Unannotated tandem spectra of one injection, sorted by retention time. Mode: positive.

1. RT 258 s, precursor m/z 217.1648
strong (>30%): 132.068 145.077
medium (5-30%): 104.049 119.065 131.060 133.072 146.083 147.080 161.104
weak (<5%): 74.908 126.984 134.074 136.118 158.086 161.129 187.140 190.134 205.121 215.156

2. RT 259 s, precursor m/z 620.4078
strong (>30%): 393.971 477.993 540.005 558.013
medium (5-30%): 229.924 248.979 262.986 269.944 274.931 287.948 289.945 291.169 291.941 292.925 331.950 351.957 352.935 395.971 411.972 413.973 415.976 416.954 455.984 457.984 475.990 476.048 478.999 541.008

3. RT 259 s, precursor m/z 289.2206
strong (>30%): 132.067 145.075 248.106 271.217
medium (5-30%): 126.063 131.060 133.074 146.081 159.094 160.043 172.102 187.117 201.137 215.151 216.156 221.080 229.175 234.105 235.096 245.080 245.131 247.100 248.016 272.219 273.201 274.133 285.163 287.209

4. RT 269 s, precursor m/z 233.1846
strong (>30%): 217.159
medium (5-30%): 105.076 109.060 128.078 131.084 135.116 137.099 148.079 156.897 157.103 159.079 161.097 163.140 174.092 175.109 177.123 187.108 188.106 189.113 190.124 201.128 202.128 203.844 218.163 218.231 219.159 219.177 231.190

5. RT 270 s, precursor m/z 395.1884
strong (>30%): 302.142 340.139 393.186
medium (5-30%): 128.955 148.070 149.030 159.091 201.209 217.061 225.124 240.921 242.935 261.109 263.134 265.158 277.138 277.175 284.106 285.083 289.142 309.217 350.128 354.152 363.211 378.158 379.187 379.241 386.685

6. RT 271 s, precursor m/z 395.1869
strong (>30%): 133.075 151.068 166.957 174.946 184.905 211.857 218.934 257.220 264.850 265.148 277.150 290.138 301.137 302.138 304.747 323.130 327.161 338.179 339.138 350.129 352.140 353.149 372.210 377.222 379.231 392.349 393.180 393.218

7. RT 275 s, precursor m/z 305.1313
strong (>30%): 219.170 250.085 251.091 263.091 264.100 277.109
medium (5-30%): 85.982 108.096 113.058 145.071 170.101 192.055 197.081 215.826 233.094 235.090 237.082 249.078 261.111 262.111 271.182 273.193 276.104 277.150 286.206 287.125 288.121 303.212

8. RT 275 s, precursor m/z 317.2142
strong (>30%): 271.223 299.212
medium (5-30%): 67.927 119.056 131.066 132.068 133.089 145.073 147.087 159.091 184.960 185.119 187.122 215.155 224.051 224.110 244.139 245.106 260.185 271.117 272.097 285.114 297.244 299.123 299.170 300.214 300.250 301.214

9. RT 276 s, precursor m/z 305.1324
strong (>30%): 250.085 251.092 263.094 264.102 277.109
medium (5-30%): 182.073 208.083 219.176 225.079 247.115 248.106 249.078 260.117 262.084 273.126 275.089 276.097 278.110 287.130 288.126 290.119
weak (<5%): 131.059 163.862 221.088 237.082 241.103 245.891 265.109

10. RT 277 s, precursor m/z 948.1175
strong (>30%): 327.123
medium (5-30%): 156.991 254.989 265.119 265.883 268.992 327.049 328.130 328.179 343.126 345.134 435.834 499.832 527.799 545.836 550.753 556.832 643.999 686.467 689.513 690.945 750.010 768.304 784.990 796.717 811.621 832.753 921.773

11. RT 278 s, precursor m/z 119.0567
strong (>30%): 119.059
medium (5-30%): 74.992 81.987 91.025 92.044 93.045 102.034

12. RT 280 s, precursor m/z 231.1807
strong (>30%): 132.068 145.077
medium (5-30%): 119.059 131.060 133.072 146.082 159.092

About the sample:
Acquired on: impact
Preparation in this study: Sea surface water extracted on C18 or carbon solid phase; aerosol collected as sea spray; injections of 5-20 uL; reversed-phase LC on Bruker maXis Impact QTOF.
Sample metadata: material: sea surface water; extract: C18 solid-phase filter; method: injection 20 uL
Data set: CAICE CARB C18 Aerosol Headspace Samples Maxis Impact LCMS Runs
